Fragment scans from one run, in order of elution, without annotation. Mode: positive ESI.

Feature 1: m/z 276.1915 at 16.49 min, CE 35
- +++ over 30%: 231.1539

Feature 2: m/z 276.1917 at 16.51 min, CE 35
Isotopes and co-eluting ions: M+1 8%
- +++ over 30%: 231.0731

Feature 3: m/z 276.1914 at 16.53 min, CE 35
- +++ over 30%: 231.1243

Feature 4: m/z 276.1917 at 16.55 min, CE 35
- +++ over 30%: 231.1187

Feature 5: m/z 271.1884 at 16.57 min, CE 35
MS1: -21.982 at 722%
- +++ over 30%: 225.0165, 227.1031, 229.0099, 229.8216, 230.8140, 253.0482
- ++ 10 to 30%: 85.0535, 127.0634, 152.1879, 226.0100, 243.0254, 244.0515, 252.0821, 254.0991

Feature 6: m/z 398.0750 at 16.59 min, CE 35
- +++ over 30%: 180.0109, 259.8423
- ++ 10 to 30%: 317.9408, 381.0517
- + up to 10%: 155.9395, 235.0974, 236.0428, 241.8084, 250.8333, 259.2192, 351.0945, 356.0123, 379.0877, 380.3110

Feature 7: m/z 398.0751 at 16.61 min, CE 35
- +++ over 30%: 180.0713
- ++ 10 to 30%: 318.0254, 381.1639
- + up to 10%: 156.0747, 234.8752, 236.1396, 250.9841, 259.0283, 307.1152, 350.8991, 352.9070, 356.8979, 379.1596, 380.0924

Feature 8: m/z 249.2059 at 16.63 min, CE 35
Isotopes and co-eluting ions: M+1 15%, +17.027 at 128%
- +++ over 30%: 115.0088, 173.0507
- ++ 10 to 30%: 117.0132
- + up to 10%: 101.0580, 116.1511, 174.0552, 174.9589, 231.1187

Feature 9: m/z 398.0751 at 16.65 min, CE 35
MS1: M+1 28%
- +++ over 30%: 180.0405, 259.7769
- ++ 10 to 30%: 318.0374, 381.0126
- + up to 10%: 156.0913, 161.7995, 213.2143, 235.0248, 259.1070, 357.0411, 379.1721, 380.2509

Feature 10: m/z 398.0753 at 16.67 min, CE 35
- +++ over 30%: 180.0348, 259.8593
- ++ 10 to 30%: 259.2173, 318.0880, 380.9795
- + up to 10%: 156.0610, 278.9509, 339.0443, 351.0427, 352.0928, 354.9479, 355.7056, 377.2498, 379.0975

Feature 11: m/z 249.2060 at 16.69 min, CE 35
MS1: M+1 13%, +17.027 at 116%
- +++ over 30%: 114.9926, 173.0013
- ++ 10 to 30%: 117.0159, 174.0347
- + up to 10%: 100.9225, 116.0442, 175.0706, 230.9878

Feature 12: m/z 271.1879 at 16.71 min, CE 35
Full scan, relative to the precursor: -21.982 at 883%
- +++ over 30%: 152.1067, 226.9888, 237.0837, 253.0650
- ++ 10 to 30%: 127.0703, 150.0361, 176.1613, 219.0997, 225.0154, 230.9507, 254.1054
- + up to 10%: 228.0807, 229.0756, 252.1625

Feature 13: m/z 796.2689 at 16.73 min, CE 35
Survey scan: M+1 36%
- +++ over 30%: 364.7555, 496.1638, 628.0568, 628.7811, 760.8986
- ++ 10 to 30%: 306.9698, 396.8525, 438.2922, 438.9679, 496.9409, 570.5077, 610.6082, 646.3249, 760.1263

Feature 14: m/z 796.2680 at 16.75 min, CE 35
- +++ over 30%: 364.9327, 496.4334, 628.1254, 628.9547, 760.3073
- ++ 10 to 30%: 265.0024, 306.9940, 364.1462, 402.7858, 454.8987, 460.7926, 514.4886, 570.5803, 592.5331

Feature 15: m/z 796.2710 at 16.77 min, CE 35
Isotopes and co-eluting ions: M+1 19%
- +++ over 30%: 364.6610, 438.7188, 628.5276, 760.4156
- ++ 10 to 30%: 307.0631, 496.4404, 570.6625, 761.1332
- + up to 10%: 264.9246, 402.6551, 454.7713, 460.6692, 478.8747, 627.3872

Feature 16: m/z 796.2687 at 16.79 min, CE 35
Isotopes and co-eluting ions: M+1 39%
- +++ over 30%: 364.8999, 438.6938, 628.5037, 760.0382
- ++ 10 to 30%: 265.0352, 306.9935, 364.2823, 454.7724, 460.5369, 496.1527, 496.7878, 570.7284, 646.4081, 760.6437

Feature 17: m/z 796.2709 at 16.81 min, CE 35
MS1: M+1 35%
- +++ over 30%: 306.9971, 364.7408, 628.4646, 760.5750
- ++ 10 to 30%: 264.9777, 322.8291, 396.8366, 438.4728, 454.7559, 495.9128, 496.7442, 570.6899
- + up to 10%: 255.2479, 439.0998

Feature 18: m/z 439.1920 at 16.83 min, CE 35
- +++ over 30%: 260.0009, 421.4935, 422.1306
- ++ 10 to 30%: 393.0968
- + up to 10%: 162.8235, 213.1030, 242.2530, 324.9969, 392.3344, 394.2291, 406.0454, 418.8228, 419.8927, 423.0567

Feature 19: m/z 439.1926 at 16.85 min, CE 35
- +++ over 30%: 260.0084, 422.1120
- ++ 10 to 30%: 393.0115, 421.4561
- + up to 10%: 213.1443, 242.1755, 324.7383, 349.2384, 392.0269, 394.3327, 406.1332, 419.9368, 423.0568

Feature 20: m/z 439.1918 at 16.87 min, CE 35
- +++ over 30%: 260.0110, 422.1294
- ++ 10 to 30%: 392.9640, 421.5058
- + up to 10%: 163.0298, 242.1104, 325.0457, 391.9676, 393.9559, 406.1597, 420.3320, 423.1100

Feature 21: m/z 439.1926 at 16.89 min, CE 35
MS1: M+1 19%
- +++ over 30%: 260.0017, 421.9879
- + up to 10%: 213.0221, 242.2371, 324.9207, 392.0464, 393.0510, 394.0671, 406.1656, 419.9593, 422.6780

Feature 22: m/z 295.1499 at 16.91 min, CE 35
- +++ over 30%: 249.0182
- ++ 10 to 30%: 250.0915, 278.1260
- + up to 10%: 173.0514, 180.1592

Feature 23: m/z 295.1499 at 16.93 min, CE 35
- +++ over 30%: 249.0857
- ++ 10 to 30%: 250.0574, 278.0632
- + up to 10%: 173.0932, 180.1461

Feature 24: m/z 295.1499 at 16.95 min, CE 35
- +++ over 30%: 249.0206
- ++ 10 to 30%: 250.0991, 278.1179
- + up to 10%: 162.9650, 173.0685, 180.0848

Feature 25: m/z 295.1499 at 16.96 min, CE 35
- +++ over 30%: 249.0398
- ++ 10 to 30%: 249.9961, 278.0782
- + up to 10%: 173.1545, 180.0569

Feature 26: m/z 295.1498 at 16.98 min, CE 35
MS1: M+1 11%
- +++ over 30%: 249.0583
- ++ 10 to 30%: 250.0405, 278.0670
- + up to 10%: 173.0744, 180.0768

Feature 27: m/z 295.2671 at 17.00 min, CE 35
- +++ over 30%: 248.9935
- ++ 10 to 30%: 249.9765, 278.1720
- + up to 10%: 173.0942, 180.0345

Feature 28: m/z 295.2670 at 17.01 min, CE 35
- +++ over 30%: 249.0232
- ++ 10 to 30%: 250.0235
- + up to 10%: 173.0907, 180.1024, 278.1120

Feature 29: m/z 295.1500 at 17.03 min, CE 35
- +++ over 30%: 249.0025
- ++ 10 to 30%: 250.0252
- + up to 10%: 172.9891, 180.0059, 278.2234

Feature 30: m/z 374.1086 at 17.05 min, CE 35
- +++ over 30%: 198.0881
- + up to 10%: 124.0636, 180.1083, 199.1152

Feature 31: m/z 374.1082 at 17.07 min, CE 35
- +++ over 30%: 198.0974
- + up to 10%: 124.0394, 180.1315, 199.1840, 329.0613

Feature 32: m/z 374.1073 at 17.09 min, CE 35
- +++ over 30%: 198.0916
- ++ 10 to 30%: 124.0856
- + up to 10%: 180.0750, 199.1944, 328.9505, 356.1276

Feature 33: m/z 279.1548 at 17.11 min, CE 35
- +++ over 30%: 262.0770
- + up to 10%: 162.9211, 180.0667, 204.9140, 263.1046

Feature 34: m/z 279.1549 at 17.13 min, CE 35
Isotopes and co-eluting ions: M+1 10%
- +++ over 30%: 262.0822
- + up to 10%: 162.9403, 180.1394, 263.0959

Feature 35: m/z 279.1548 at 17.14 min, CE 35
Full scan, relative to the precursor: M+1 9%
- +++ over 30%: 262.1214
- + up to 10%: 162.8709, 180.1020, 263.0950

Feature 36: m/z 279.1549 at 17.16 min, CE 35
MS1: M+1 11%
- +++ over 30%: 262.1158
- + up to 10%: 162.8796, 180.1866, 263.0454

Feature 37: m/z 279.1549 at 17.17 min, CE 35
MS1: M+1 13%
- +++ over 30%: 262.1157
- + up to 10%: 162.8746, 180.1191, 263.0652

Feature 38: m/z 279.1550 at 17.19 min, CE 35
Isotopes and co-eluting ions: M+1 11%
- +++ over 30%: 262.0603
- + up to 10%: 162.9424, 180.0934, 263.0761

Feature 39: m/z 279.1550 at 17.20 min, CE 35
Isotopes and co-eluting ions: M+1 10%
- +++ over 30%: 262.0786
- + up to 10%: 162.9993, 180.0226, 263.1207

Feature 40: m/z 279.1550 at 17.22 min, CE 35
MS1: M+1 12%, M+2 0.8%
- +++ over 30%: 262.1496
- + up to 10%: 162.8897, 180.1422, 263.1635

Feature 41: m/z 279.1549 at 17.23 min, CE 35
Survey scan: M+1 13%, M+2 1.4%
- +++ over 30%: 262.0587
- + up to 10%: 163.0409, 180.0884, 263.0927

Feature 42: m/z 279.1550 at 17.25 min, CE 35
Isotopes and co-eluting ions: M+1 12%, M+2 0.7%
- +++ over 30%: 262.1182
- + up to 10%: 162.8943, 180.0302, 263.1852

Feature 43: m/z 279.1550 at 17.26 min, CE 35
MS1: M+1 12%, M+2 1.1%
- +++ over 30%: 262.1018
- + up to 10%: 162.9177, 180.1498, 263.1426

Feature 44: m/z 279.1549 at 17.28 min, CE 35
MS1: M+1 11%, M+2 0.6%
- +++ over 30%: 262.1117
- + up to 10%: 162.9020, 180.1002, 263.2083

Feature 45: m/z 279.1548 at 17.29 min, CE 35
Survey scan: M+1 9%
- +++ over 30%: 262.1164
- + up to 10%: 163.0142, 180.0910, 263.0945

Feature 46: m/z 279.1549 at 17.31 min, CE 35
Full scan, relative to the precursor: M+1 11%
- +++ over 30%: 262.1298
- + up to 10%: 162.9097, 180.1621, 263.1170

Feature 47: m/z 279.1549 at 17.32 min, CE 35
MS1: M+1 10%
- +++ over 30%: 262.0865
- + up to 10%: 162.9061, 180.0717, 263.0969

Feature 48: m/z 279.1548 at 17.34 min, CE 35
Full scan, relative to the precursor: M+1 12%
- +++ over 30%: 262.0052
- + up to 10%: 162.9647, 179.9947, 263.1627

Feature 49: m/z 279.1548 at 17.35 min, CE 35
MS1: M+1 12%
- +++ over 30%: 262.1605
- + up to 10%: 162.9090, 180.1303, 263.1547

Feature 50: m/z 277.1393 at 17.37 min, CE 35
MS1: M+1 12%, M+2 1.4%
- +++ over 30%: 260.0089
- ++ 10 to 30%: 162.9456, 180.0519
- + up to 10%: 140.0475, 144.9969, 261.1126

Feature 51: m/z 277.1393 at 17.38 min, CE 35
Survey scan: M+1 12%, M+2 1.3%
- +++ over 30%: 260.0312
- ++ 10 to 30%: 162.8769, 180.0861
- + up to 10%: 140.1449, 145.0164, 261.1434

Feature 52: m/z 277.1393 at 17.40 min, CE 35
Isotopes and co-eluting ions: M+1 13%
- +++ over 30%: 260.0403
- ++ 10 to 30%: 162.8840, 180.1588
- + up to 10%: 140.0689, 145.0420, 261.1436

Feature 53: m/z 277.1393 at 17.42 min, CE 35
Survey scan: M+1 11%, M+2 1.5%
- +++ over 30%: 260.0458
- ++ 10 to 30%: 162.9521, 180.0374
- + up to 10%: 140.1788, 145.0411, 261.1511

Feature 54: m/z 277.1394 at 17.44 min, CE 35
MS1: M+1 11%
- +++ over 30%: 260.1030
- ++ 10 to 30%: 162.8678, 180.0885, 261.1049
- + up to 10%: 140.0609, 145.0774

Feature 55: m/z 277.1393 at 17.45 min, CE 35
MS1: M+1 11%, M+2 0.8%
- +++ over 30%: 260.0845
- ++ 10 to 30%: 162.8790, 180.1367
- + up to 10%: 140.0309, 145.0662, 261.1140

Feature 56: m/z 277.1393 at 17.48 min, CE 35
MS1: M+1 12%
- +++ over 30%: 260.0522
- ++ 10 to 30%: 162.9581, 180.1007
- + up to 10%: 140.1091, 145.0247, 261.0428

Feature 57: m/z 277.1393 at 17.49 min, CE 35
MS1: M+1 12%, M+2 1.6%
- +++ over 30%: 260.0586
- ++ 10 to 30%: 162.8660, 180.1334, 261.1012
- + up to 10%: 140.0573, 144.9741

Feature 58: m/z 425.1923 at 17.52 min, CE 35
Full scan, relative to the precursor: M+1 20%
- +++ over 30%: 166.0659

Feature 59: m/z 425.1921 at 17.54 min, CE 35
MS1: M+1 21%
- +++ over 30%: 166.0685

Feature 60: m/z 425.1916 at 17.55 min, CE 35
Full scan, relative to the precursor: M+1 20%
- +++ over 30%: 166.0472

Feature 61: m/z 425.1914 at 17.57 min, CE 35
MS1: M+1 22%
- +++ over 30%: 166.0839

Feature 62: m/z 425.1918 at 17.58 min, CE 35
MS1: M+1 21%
- +++ over 30%: 166.0950

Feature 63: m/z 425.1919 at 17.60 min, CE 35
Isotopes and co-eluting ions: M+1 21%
- +++ over 30%: 166.0260

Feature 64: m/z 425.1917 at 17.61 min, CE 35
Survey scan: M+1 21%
- +++ over 30%: 166.1015

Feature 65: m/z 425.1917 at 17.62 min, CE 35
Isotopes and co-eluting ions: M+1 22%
- +++ over 30%: 166.1082

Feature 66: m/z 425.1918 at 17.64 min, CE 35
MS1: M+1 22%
- +++ over 30%: 166.0771

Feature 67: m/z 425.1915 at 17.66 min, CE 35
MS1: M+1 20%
- +++ over 30%: 166.0155

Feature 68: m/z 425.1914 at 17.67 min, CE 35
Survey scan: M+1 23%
- +++ over 30%: 166.0596

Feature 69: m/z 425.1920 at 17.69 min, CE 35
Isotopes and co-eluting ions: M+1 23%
- +++ over 30%: 166.0351

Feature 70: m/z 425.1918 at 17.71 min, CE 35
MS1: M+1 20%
- +++ over 30%: 166.0962

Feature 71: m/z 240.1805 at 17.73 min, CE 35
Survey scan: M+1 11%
- +++ over 30%: 195.1101
- + up to 10%: 196.1986

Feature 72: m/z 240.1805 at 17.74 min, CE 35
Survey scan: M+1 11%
- +++ over 30%: 195.0644
- + up to 10%: 196.1511

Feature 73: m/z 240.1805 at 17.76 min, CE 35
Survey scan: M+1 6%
- +++ over 30%: 195.0444
- + up to 10%: 196.1848

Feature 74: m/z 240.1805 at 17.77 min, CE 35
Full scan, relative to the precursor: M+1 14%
- +++ over 30%: 195.1025
- + up to 10%: 196.0692

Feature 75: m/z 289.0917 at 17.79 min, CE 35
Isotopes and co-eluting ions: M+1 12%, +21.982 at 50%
- +++ over 30%: 126.9968
- + up to 10%: 128.1082

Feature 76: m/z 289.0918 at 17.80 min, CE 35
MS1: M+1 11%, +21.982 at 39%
- +++ over 30%: 126.9790

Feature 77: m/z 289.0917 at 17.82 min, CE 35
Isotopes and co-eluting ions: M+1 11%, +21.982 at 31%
- +++ over 30%: 126.9825

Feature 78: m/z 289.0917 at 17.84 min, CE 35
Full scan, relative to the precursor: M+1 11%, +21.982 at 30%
- +++ over 30%: 127.0196

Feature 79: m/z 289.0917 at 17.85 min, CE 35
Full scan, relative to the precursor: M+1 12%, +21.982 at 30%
- +++ over 30%: 126.9741
- + up to 10%: 128.0345, 198.9412

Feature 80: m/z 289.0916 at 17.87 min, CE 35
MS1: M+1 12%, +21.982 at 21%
- +++ over 30%: 126.9952
- + up to 10%: 128.0986, 199.0423, 270.8902

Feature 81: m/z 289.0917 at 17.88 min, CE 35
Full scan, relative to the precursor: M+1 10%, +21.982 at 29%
- +++ over 30%: 126.9782
- + up to 10%: 198.9918, 270.9725

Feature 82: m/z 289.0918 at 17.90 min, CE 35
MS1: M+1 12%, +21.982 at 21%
- +++ over 30%: 126.9665
- + up to 10%: 198.9041, 270.9567

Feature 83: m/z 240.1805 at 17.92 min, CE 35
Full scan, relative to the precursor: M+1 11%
- +++ over 30%: 195.0873
- + up to 10%: 196.1978

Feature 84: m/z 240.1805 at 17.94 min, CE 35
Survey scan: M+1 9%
- +++ over 30%: 195.0798
- + up to 10%: 196.1858

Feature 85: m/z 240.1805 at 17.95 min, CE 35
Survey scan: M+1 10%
- +++ over 30%: 195.0748
- + up to 10%: 196.1927

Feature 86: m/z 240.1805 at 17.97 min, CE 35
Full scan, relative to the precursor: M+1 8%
- +++ over 30%: 195.0939
- + up to 10%: 196.1466

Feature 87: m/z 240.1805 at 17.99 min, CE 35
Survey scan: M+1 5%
- +++ over 30%: 195.1188
- + up to 10%: 196.1102

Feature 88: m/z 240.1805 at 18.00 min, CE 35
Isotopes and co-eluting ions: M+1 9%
- +++ over 30%: 195.0460
- + up to 10%: 196.0929

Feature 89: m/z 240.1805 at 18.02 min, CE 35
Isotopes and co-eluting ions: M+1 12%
- +++ over 30%: 195.0620
- + up to 10%: 196.1631

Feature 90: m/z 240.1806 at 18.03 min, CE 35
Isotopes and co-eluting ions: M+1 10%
- +++ over 30%: 195.1392
- + up to 10%: 196.2261

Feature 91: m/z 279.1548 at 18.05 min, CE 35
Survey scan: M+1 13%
- +++ over 30%: 262.0815
- + up to 10%: 162.9297, 263.1095

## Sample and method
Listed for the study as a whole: Lotus japonicus, blank sample
Mass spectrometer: LTQ-FT (Thermo Fisher Scientific)
Sample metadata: ecotype: MG-20; organism: Lotus japonicus; tissue: flower
Title: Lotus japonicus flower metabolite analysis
